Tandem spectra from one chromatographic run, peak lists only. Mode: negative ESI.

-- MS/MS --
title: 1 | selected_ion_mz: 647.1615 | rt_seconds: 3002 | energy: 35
# ProductMz	Rel. Int.
587.1789	100
605.1360	87

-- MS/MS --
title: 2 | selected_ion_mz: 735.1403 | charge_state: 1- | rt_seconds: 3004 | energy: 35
# ProductMz	Rel. Int.
648.1873	100
559.2376	74
563.1542	38
717.2933	33
649.3344	29
646.8204	26
564.1996	26
690.9398	24
560.2322	20
692.1944	17
490.3042	17
718.3124	16
489.2827	14
269.2077	12
650.4594	11
616.5700	11
633.1089	11
657.2661	10
645.0673	9
687.5950	9
634.4047	9
270.2126	8
591.4116	7
673.6512	6
675.5172	6
285.0421	6
546.4632	6
603.2878	6

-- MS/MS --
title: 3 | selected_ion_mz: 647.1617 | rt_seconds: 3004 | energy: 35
# ProductMz	Rel. Int.
587.1775	100
605.1884	96

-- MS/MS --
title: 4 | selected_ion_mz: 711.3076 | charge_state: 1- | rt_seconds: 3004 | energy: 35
# ProductMz	Rel. Int.
667.2962	100
693.1412	14
679.2941	11
535.3914	9
650.1246	7
650.7974	4

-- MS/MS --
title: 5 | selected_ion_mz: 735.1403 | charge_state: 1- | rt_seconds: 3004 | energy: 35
# ProductMz	Rel. Int.
649.1020	100
647.1174	15
648.2475	13
561.3547	7
719.1719	5
560.1731	5

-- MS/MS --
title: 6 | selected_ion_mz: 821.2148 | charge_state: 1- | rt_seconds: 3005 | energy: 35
# ProductMz	Rel. Int.
777.1500	100

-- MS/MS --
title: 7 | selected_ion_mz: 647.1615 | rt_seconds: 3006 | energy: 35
# ProductMz	Rel. Int.
605.1887	100
587.2294	91

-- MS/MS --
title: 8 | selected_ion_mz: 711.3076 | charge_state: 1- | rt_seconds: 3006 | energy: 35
# ProductMz	Rel. Int.
667.3410	100

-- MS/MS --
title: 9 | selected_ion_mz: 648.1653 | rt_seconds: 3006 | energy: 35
# ProductMz	Rel. Int.
587.2018	100
588.2250	91
605.1364	85
606.1848	84

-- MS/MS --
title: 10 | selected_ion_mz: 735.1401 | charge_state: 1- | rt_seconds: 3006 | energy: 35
# ProductMz	Rel. Int.
649.2468	100
648.2609	28
647.1371	13
719.4451	7
693.3343	6
560.5246	5
561.4382	5
692.4689	5

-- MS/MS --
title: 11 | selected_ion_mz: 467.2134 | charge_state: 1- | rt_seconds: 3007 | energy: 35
# ProductMz	Rel. Int.
449.1479	100
291.2314	83
407.1649	49
175.0082	46
421.3510	31
156.9447	22
405.3018	22
160.9489	21
349.2792	17
423.2829	12
431.3366	8
331.1700	7
387.3332	7
337.2743	5
305.1001	5

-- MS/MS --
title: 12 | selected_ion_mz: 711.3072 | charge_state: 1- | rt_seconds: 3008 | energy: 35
# ProductMz	Rel. Int.
667.3561	100
679.2382	4

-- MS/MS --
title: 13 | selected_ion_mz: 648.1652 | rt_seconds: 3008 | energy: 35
# ProductMz	Rel. Int.
588.2192	100
606.1939	99
587.2456	71
605.2266	67

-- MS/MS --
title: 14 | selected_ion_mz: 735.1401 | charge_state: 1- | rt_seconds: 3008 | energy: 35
# ProductMz	Rel. Int.
649.2254	100
648.5186	47
647.1445	18
692.5211	9
719.4596	9
561.3381	7
693.4165	7
650.2921	5

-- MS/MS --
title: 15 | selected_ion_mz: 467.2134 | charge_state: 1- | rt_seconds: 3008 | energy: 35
# ProductMz	Rel. Int.
449.2545	100
407.1503	92
291.2133	83
175.0306	40
405.2298	27
157.0275	22
160.9466	21
421.3343	19
349.3639	16
431.1922	15
158.9747	8
387.3182	6
423.0668	5
361.2303	5
172.9873	5

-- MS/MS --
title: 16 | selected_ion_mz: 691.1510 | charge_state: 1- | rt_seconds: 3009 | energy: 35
# ProductMz	Rel. Int.
590.3629	100
589.2406	17
647.1384	15
563.0594	11
545.1821	11
646.3551	5

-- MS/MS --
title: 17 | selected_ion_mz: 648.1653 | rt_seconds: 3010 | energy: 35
# ProductMz	Rel. Int.
587.2844	100
605.2153	97
588.2210	70
606.2039	68

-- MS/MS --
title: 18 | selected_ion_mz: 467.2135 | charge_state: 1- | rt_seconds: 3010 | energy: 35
# ProductMz	Rel. Int.
449.2259	100
407.1916	95
291.1940	81
174.9771	36
161.0642	24
405.1900	22
349.4237	19
157.0013	19
387.3553	17
423.1236	8
431.2331	8
273.3132	5
158.9533	5

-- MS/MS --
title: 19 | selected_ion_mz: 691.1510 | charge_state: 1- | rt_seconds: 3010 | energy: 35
# ProductMz	Rel. Int.
590.2521	100
589.5029	35
647.1971	32
629.3481	8
545.0454	8
515.5500	7
630.5693	6
563.7320	5
562.9673	5
617.2556	4

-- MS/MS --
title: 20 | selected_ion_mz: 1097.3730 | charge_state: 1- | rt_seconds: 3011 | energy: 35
# ProductMz	Rel. Int.
921.5145	100
920.8942	24
1079.2883	16
587.2211	7
1055.2300	6
1053.5752	4

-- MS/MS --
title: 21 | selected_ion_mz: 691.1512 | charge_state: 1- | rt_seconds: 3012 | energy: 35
# ProductMz	Rel. Int.
590.3856	100
589.5800	53
647.2144	22
563.2662	17
646.2217	14
544.9650	10
515.2658	6
673.4631	5
269.2498	4

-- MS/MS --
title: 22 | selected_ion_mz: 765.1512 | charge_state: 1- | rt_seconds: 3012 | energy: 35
# ProductMz	Rel. Int.
747.3454	100
519.1908	94
675.2188	81
721.3743	65
703.2765	64
619.1235	41
561.2971	32
677.0895	29
720.5108	28
417.2999	27
679.1740	27
729.5828	20
746.3301	15
674.1702	14
702.4083	13
735.2590	11
560.2355	10
601.3597	9
728.5048	9
716.2667	8
315.1257	7
678.3292	6
451.3612	6
603.0809	6
719.7990	5
645.4028	5
507.4646	5
470.0402	4

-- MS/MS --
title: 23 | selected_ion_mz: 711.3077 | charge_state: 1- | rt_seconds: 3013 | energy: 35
# ProductMz	Rel. Int.
668.4683	100
535.2978	43
652.4436	34
651.4080	32
669.5425	29
650.5745	26
550.4162	14
662.7197	14
695.3500	14
542.0384	11
605.6810	10
536.7679	10
427.7401	10
694.4388	8
299.0428	8
610.1723	8
508.1298	8
675.5612	8
347.1210	7
647.9885	6
467.1136	5
627.2952	5
462.3882	4

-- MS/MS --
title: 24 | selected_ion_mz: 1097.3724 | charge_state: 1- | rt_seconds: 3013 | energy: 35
# ProductMz	Rel. Int.
921.5238	100
1053.4463	30
919.2919	9
663.1142	8
920.3539	8
1009.7820	5
796.6768	5
1078.6295	5
605.9725	4

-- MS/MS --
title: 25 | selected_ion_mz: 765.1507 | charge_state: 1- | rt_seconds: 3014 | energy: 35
# ProductMz	Rel. Int.
679.3708	100
675.2868	94
721.3752	83
417.2321	81
619.2260	81
747.2269	72
519.2003	71
677.2946	46
703.4318	43
729.3151	21
746.3146	19
735.2492	17
552.4291	17
561.3007	14
702.7753	14
683.6249	12
693.4073	12
601.3703	11
676.6889	10
720.1773	9
507.3162	9
488.9614	9
715.1110	8
575.5663	7
717.2894	7
653.2725	7
646.9069	7
635.0124	6

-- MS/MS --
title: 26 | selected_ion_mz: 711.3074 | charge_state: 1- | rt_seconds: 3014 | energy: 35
# ProductMz	Rel. Int.
668.3474	100
535.2454	73
680.3036	55
536.3204	43
693.9906	32
652.5218	18
676.2309	17
605.4057	16
504.6082	15
481.3542	12
667.5208	10
669.4019	10
684.3818	10
639.3403	9
651.7935	9
621.2711	9
549.4028	6
650.5988	5

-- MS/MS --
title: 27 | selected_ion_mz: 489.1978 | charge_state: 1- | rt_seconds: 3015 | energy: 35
# ProductMz	Rel. Int.
285.1496	100
443.2516	16
284.0680	13
429.1783	6

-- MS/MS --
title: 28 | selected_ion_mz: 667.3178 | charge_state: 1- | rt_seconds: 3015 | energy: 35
# ProductMz	Rel. Int.
491.3549	100
449.3665	27
649.3312	21
431.3382	17
605.3644	12
563.3182	11
545.4468	4

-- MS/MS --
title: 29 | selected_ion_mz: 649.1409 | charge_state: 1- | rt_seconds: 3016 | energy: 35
# ProductMz	Rel. Int.
607.2318	100
589.3142	99
606.3995	22
588.3643	21
587.2505	9
473.4222	9
605.2739	8

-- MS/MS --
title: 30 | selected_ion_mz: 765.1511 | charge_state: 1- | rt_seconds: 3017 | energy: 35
# ProductMz	Rel. Int.
619.4240	100
417.2040	97
721.3391	93
679.3345	93
747.3036	73
703.3818	72
677.1903	70
675.4117	57
519.1574	55
702.6390	26
720.1697	26
746.6554	20
678.6505	14
589.1779	13
623.2684	12
717.5209	10
645.2770	10
674.4818	9
563.6505	9
601.2513	9
537.3375	9
399.2214	8
568.8917	8
565.2267	8
704.8260	8
446.9741	7
603.2519	7
551.4109	7

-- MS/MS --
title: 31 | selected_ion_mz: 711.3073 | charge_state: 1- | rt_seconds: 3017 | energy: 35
# ProductMz	Rel. Int.
535.2479	100
651.3922	54
536.2695	40
669.5939	38
475.3975	32
693.3248	29
668.5300	20
494.5961	15
678.1926	14
649.0694	13
649.6927	12
694.5204	11
667.4662	10
602.5707	9
373.9716	9
583.0328	8
489.8484	8
386.1833	7
587.3084	7
430.2146	6

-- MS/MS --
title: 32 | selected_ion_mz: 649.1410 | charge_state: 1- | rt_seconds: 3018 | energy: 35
# ProductMz	Rel. Int.
589.0554	100
607.2031	100
606.4514	22
473.3827	16
587.3648	11
605.2332	5
631.2426	5
630.3930	4

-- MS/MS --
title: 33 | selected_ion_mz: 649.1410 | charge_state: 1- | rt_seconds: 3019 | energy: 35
# ProductMz	Rel. Int.
473.3658	100
631.2708	49
590.0272	30
608.2943	29
487.3131	19
474.3356	13
587.1314	9
548.5336	7
488.3783	6
605.4866	6
519.5203	6
588.0977	6
578.1246	5
455.3466	4
491.4807	4

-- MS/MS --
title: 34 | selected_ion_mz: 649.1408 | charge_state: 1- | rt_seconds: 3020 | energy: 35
# ProductMz	Rel. Int.
607.2583	100
589.1915	64
588.3660	13
606.1708	12
630.4553	12
605.2892	10
473.3451	8
631.4200	8
487.4940	5

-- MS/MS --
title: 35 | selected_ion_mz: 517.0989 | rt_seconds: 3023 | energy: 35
# ProductMz	Rel. Int.
269.1755	100
499.3079	68
457.0667	50
473.2796	47
311.1660	37
355.3577	27
471.1166	19
475.2161	14
437.0056	13
497.2258	13
180.8216	12
163.1015	11
350.1016	11
485.3096	10
487.3907	8
313.1901	8
249.2851	8
419.2203	8
325.1425	8
489.3983	7
363.0294	6
321.0764	6
357.2707	6
343.3613	6
443.1965	5
445.1581	5
387.1727	5
413.2036	5

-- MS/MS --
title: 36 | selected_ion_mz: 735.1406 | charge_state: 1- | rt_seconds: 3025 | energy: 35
# ProductMz	Rel. Int.
647.0563	100
691.3350	58
558.5249	55
716.4377	53
693.6428	21
546.9278	20
465.2987	20
559.4052	19
299.0570	17
445.9385	17
533.0891	16
569.1194	15
577.2115	15
541.3981	11
704.4817	10
590.2422	10
631.3062	10
557.3549	9
601.4003	9
467.2355	8
649.2338	8
318.1414	7
438.1264	7
549.1321	6
686.6885	6

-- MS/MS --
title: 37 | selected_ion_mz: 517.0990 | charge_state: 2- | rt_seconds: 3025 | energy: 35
# ProductMz	Rel. Int.
269.1164	100
431.1842	34
473.2624	27
457.2863	22
475.3150	20
355.0831	19
499.4704	15
325.1104	14
474.5565	10
487.8260	10
472.1926	10
435.2916	8
471.4199	7
381.0963	7
239.1216	7
484.2195	6
727.2937	6
178.9872	5
417.1760	5
455.2738	5
184.9388	5
271.0219	5
489.3101	5
196.9676	4
399.3741	4

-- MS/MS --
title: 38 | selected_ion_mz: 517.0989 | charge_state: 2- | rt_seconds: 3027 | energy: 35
# ProductMz	Rel. Int.
269.0525	100
473.2780	34
381.3536	26
499.2779	19
275.1610	18
355.1527	16
481.2542	15
387.4203	15
431.3791	12
385.0209	10
487.1937	10
297.4572	10
353.9182	9
475.1007	9
337.5274	9
456.0492	9
419.3304	9
328.4186	7
502.5285	7
321.2025	7
269.6849	7
163.0892	7
255.3898	7
335.3105	6
391.1390	5
351.2928	5
271.2480	5
401.5116	4

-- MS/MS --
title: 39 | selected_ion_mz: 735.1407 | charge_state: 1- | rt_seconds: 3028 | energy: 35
# ProductMz	Rel. Int.
557.4970	100
545.4687	85
647.2375	79
563.1591	59
645.3553	49
692.3229	38
499.7250	38
434.2489	37
651.2061	35
690.8657	33
675.6953	26
717.0373	26
559.3704	24

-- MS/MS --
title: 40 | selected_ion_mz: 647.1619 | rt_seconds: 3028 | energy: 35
# ProductMz	Rel. Int.
605.1917	100
587.1838	73

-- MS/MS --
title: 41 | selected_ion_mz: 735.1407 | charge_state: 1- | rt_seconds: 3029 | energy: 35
# ProductMz	Rel. Int.
559.4489	100
717.3513	89
495.2496	61
517.4440	61
567.2890	54
675.5234	45
718.2480	36
531.4217	28
647.4742	20
691.6660	19
649.3427	18
615.2530	16
521.4028	13
646.8479	12
507.0272	12
691.0076	12
690.3414	11
705.9203	10
549.3697	10
283.3094	10
421.1211	8

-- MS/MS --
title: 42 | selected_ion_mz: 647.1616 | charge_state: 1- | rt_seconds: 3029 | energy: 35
# ProductMz	Rel. Int.
605.1279	100
587.2018	80

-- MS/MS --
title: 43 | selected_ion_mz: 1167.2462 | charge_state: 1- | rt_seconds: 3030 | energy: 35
# ProductMz	Rel. Int.
605.1554	100
473.3514	7
1078.6361	6

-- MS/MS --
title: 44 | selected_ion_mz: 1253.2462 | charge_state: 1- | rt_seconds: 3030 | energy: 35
# ProductMz	Rel. Int.
1234.6130	100
539.3182	76
604.5406	71
553.4558	63
1077.6438	60
791.3866	38
638.9557	33
936.1060	24
907.5250	24
1076.6780	24
1209.3960	22

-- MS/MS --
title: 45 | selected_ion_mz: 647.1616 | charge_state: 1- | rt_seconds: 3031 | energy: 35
# ProductMz	Rel. Int.
605.2047	100
587.2100	83

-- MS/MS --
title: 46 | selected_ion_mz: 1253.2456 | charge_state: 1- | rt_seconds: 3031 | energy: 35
# ProductMz	Rel. Int.
1234.1719	100
1208.1580	30
583.4201	22
665.6901	18
1132.3909	15
929.4452	10

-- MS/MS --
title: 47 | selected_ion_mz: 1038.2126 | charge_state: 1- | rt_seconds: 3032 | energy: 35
# ProductMz	Rel. Int.
474.1444	100
475.0884	82
473.1036	66
476.1525	45
993.1918	36
994.0955	22
1019.5109	10
949.6266	6
606.3463	5
948.4181	4

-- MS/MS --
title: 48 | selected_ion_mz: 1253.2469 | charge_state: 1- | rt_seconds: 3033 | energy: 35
# ProductMz	Rel. Int.
964.4113	100
1030.9948	96
1013.5713	90
979.7894	65
1220.8739	50
1011.7443	36

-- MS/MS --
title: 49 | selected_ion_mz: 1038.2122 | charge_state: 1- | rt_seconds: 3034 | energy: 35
# ProductMz	Rel. Int.
474.1528	100
475.1436	79
473.1126	71
476.2362	34
993.7961	33

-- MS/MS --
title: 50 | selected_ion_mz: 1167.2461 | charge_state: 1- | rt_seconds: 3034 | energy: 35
# ProductMz	Rel. Int.
605.2021	100
473.2939	10
649.1488	5
1006.0386	5
1123.5066	4

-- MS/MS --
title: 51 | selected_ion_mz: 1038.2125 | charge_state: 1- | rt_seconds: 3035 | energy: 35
# ProductMz	Rel. Int.
474.0923	100
473.0464	82
475.1995	81
476.2030	39
993.2592	18
994.2581	7
996.7734	5
950.8782	4

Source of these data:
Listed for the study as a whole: Petroselinum crispum, blank sample
Acquired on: LTQ-FT (Thermo Fisher Scientific)
Run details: organism: Petroselinum crispum; tissue: shoot; treatment: greenhouse grown, 15N labeled
Study: LC-MS analysis of parsley
